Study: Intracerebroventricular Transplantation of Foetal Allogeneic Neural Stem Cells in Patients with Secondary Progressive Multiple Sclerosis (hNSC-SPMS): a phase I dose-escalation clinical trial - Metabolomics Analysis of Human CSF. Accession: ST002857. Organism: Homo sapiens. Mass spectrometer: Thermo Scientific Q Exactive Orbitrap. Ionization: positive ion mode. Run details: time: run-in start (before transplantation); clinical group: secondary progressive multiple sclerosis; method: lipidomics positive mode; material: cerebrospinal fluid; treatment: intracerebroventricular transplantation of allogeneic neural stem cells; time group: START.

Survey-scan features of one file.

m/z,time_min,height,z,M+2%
274.274,4.31,7.2e4,-,-
441.176,4.31,5.9e4,-,-
161.096,4.31,3.2e4,-,-
420.265,4.31,2.8e4,-,-
302.305,4.31,2.4e4,-,-
519.343,4.31,2.1e4,-,-
556.442,4.31,1.8e4,-,-
768.411,4.31,1.5e4,-,-
170.154,4.33,4.5e4,-,-
278.128,4.33,4.3e4,-,-
417.130,4.33,2.2e4,-,-
237.041,4.33,1.9e4,-,-
243.119,4.35,6.0e4,-,-
209.201,4.35,4.9e4,-,-
504.208,4.35,4.7e4,-,-
201.072,4.35,2.9e4,-,-
238.105,4.35,2.6e4,-,-
265.124,4.35,2.4e4,-,-
218.010,4.35,2.1e4,-,-
220.170,4.35,1.9e4,-,-
360.044,4.35,1.7e4,-,-
203.077,4.35,1.6e4,-,-
176.023,4.35,1.5e4,-,-
262.150,4.38,2.9e5,1,19
360.208,4.38,5.9e4,-,-
284.186,4.38,2.0e4,-,-
160.007,4.38,1.6e4,-,-
169.170,4.40,2.8e5,-,-
141.139,4.40,1.1e5,-,-
501.233,4.40,4.9e4,-,-
437.139,4.40,4.4e4,-,-
221.098,4.40,2.2e4,-,-
319.017,4.40,1.5e4,-,-
478.281,4.42,6.3e4,-,-
467.243,4.42,2.7e4,-,-
575.320,4.42,2.5e4,-,-
220.139,4.42,2.5e4,-,-
241.173,4.42,2.1e4,-,-
279.087,4.42,2.1e4,-,-
399.165,4.42,2.1e4,-,-
380.072,4.42,1.9e4,-,-
321.080,4.42,1.8e4,-,-
251.128,4.44,9.1e4,-,-
552.209,4.44,2.5e4,-,-
205.067,4.44,2.4e4,-,-
520.185,4.44,2.1e4,-,-
671.244,4.44,1.6e4,-,-
210.102,4.44,1.6e4,-,-
208.133,4.44,1.5e4,-,-
642.343,4.46,7.3e4,-,-
462.294,4.46,3.8e4,-,-
526.432,4.46,3.4e4,-,-
444.150,4.46,2.7e4,-,-
198.149,4.46,1.6e4,-,-
614.484,4.46,1.6e4,-,-
436.234,4.48,1.5e5,-,-
462.161,4.48,1.0e5,1,-
220.103,4.48,6.0e4,-,-
252.167,4.48,5.0e4,-,-
218.175,4.48,2.1e4,-,-
419.207,4.48,1.9e4,-,-
452.395,4.48,1.6e4,-,-
594.158,4.48,1.6e4,-,-
247.051,4.51,2.3e5,-,-
502.236,4.51,3.9e4,-,-
204.116,4.51,2.7e4,-,-
442.178,4.51,2.1e4,-,-
221.135,4.51,2.0e4,-,-
154.123,4.51,1.8e4,-,-
202.180,4.51,1.7e4,-,-
413.232,4.53,4.0e4,-,-
468.265,4.53,2.9e4,-,-
382.950,4.53,2.2e4,-,-
430.244,4.53,2.1e4,-,-
546.400,4.53,1.8e4,-,-
433.109,4.53,1.8e4,-,-
297.243,4.53,1.7e4,-,-
271.051,4.55,5.6e4,-,-
342.337,4.55,2.1e4,-,-
512.416,4.55,2.1e4,-,-
497.153,4.55,1.7e4,-,-
231.068,4.55,1.7e4,-,-
419.262,4.57,1.8e5,-,-
184.189,4.57,7.8e4,-,-
490.316,4.57,3.5e4,-,-
794.446,4.57,1.7e4,-,-
167.154,4.59,8.7e4,-,-
378.218,4.59,7.3e4,-,-
225.196,4.59,5.8e4,-,-
438.276,4.59,4.6e4,-,-
193.007,4.59,4.1e4,-,-
549.235,4.59,2.1e4,-,-
421.250,4.59,2.0e4,-,-
359.186,4.59,1.7e4,-,-
538.317,4.61,2.9e4,-,-
288.066,4.61,2.1e4,-,-
156.138,4.61,2.0e4,-,-
528.323,4.61,1.5e4,-,-
290.082,4.64,1.0e5,-,-
299.164,4.64,6.5e4,-,-
228.020,4.64,5.0e4,-,-
204.020,4.64,4.5e4,-,-
419.226,4.64,4.0e4,-,-
397.142,4.64,3.0e4,-,-
383.222,4.64,2.6e4,-,-
460.128,4.64,2.4e4,-,-
468.390,4.64,2.2e4,-,-
496.421,4.64,2.1e4,-,-
417.131,4.64,1.9e4,-,-
457.199,4.64,1.9e4,-,-
424.364,4.64,1.8e4,-,-
439.189,4.64,1.8e4,-,-
288.253,4.64,1.6e4,-,-
212.128,4.64,1.5e4,-,-
252.131,4.64,1.4e4,-,-
485.273,4.66,2.7e5,-,-
210.121,4.66,2.3e5,-,-
479.320,4.66,1.7e5,-,-
467.262,4.66,1.3e5,-,-
720.410,4.66,4.1e4,1,-
290.269,4.66,3.9e4,-,-
170.173,4.66,3.6e4,-,-
437.237,4.66,3.6e4,-,-
661.358,4.66,2.5e4,-,-
479.185,4.66,2.3e4,-,-
279.232,4.66,1.8e4,-,-
679.014,4.66,1.6e4,-,-
432.237,4.66,1.5e4,-,-
430.259,4.68,3.9e4,-,-
212.037,4.68,2.9e4,-,-
401.232,4.68,2.8e4,-,-
248.051,4.68,2.1e4,-,-
478.192,4.70,1.6e4,-,-
435.142,4.72,9.8e4,1,-
396.229,4.72,9.4e4,-,-
478.138,4.72,5.7e4,-,-
678.364,4.72,5.0e4,-,-
459.186,4.75,1.5e5,1,-
475.164,4.75,7.9e4,-,-
256.184,4.75,5.2e4,-,-
451.120,4.75,4.1e4,-,-
230.248,4.75,3.7e4,-,-
457.153,4.75,3.5e4,-,-
519.343,4.75,2.3e4,-,-
343.296,4.75,2.0e4,-,-
218.107,4.77,2.1e5,-,-
177.044,4.77,2.0e5,-,-
221.124,4.77,2.0e5,1,12
241.086,4.77,1.9e5,-,-
260.154,4.77,1.7e5,-,-
235.122,4.77,1.6e5,-,-
237.138,4.77,1.6e5,-,-
175.064,4.77,1.5e5,-,-
342.071,4.77,1.5e5,-,-
218.070,4.77,1.5e5,-,-
301.045,4.77,1.5e5,-,-
140.002,4.77,1.4e5,-,-
159.033,4.77,1.4e5,-,-
326.094,4.77,1.4e5,-,-
217.111,4.77,1.2e5,-,-
319.055,4.77,1.1e5,-,-
279.184,4.77,1.1e5,-,-
146.154,4.77,1.1e5,-,-
177.080,4.77,1.1e5,-,-
277.169,4.77,1.0e5,-,-
158.049,4.77,1.0e5,-,-
261.155,4.77,9.4e4,-,-
247.114,4.77,9.3e4,-,-
216.091,4.77,9.2e4,-,-
279.112,4.77,8.9e4,-,-
249.254,4.77,8.8e4,-,-
303.078,4.77,8.8e4,-,-
235.238,4.77,7.5e4,-,-
361.041,4.77,6.9e4,-,-
258.138,4.77,6.6e4,-,-
237.101,4.77,6.5e4,-,-
380.073,4.77,6.5e4,-,-
241.123,4.77,6.2e4,-,-
201.109,4.77,6.0e4,-,-
266.145,4.77,5.1e4,-,-
199.039,4.77,5.0e4,-,-
217.075,4.77,4.9e4,-,-
239.126,4.77,4.9e4,-,-
236.073,4.77,4.8e4,-,-
496.340,4.77,4.7e4,-,-
364.077,4.77,4.5e4,-,-
348.099,4.77,4.2e4,-,-
277.133,4.77,3.5e4,-,-
179.077,4.77,3.4e4,-,-
282.123,4.77,3.3e4,-,-
368.425,4.77,2.4e4,-,-
228.083,4.77,2.2e4,-,-
216.981,4.77,2.1e4,-,-
236.043,4.77,2.0e4,-,-
181.029,4.79,2.4e5,-,-
178.050,4.79,2.4e5,-,-
220.028,4.79,2.2e5,-,-
197.022,4.79,1.8e5,-,-
158.011,4.79,1.8e5,-,-
140.986,4.79,1.8e5,-,-
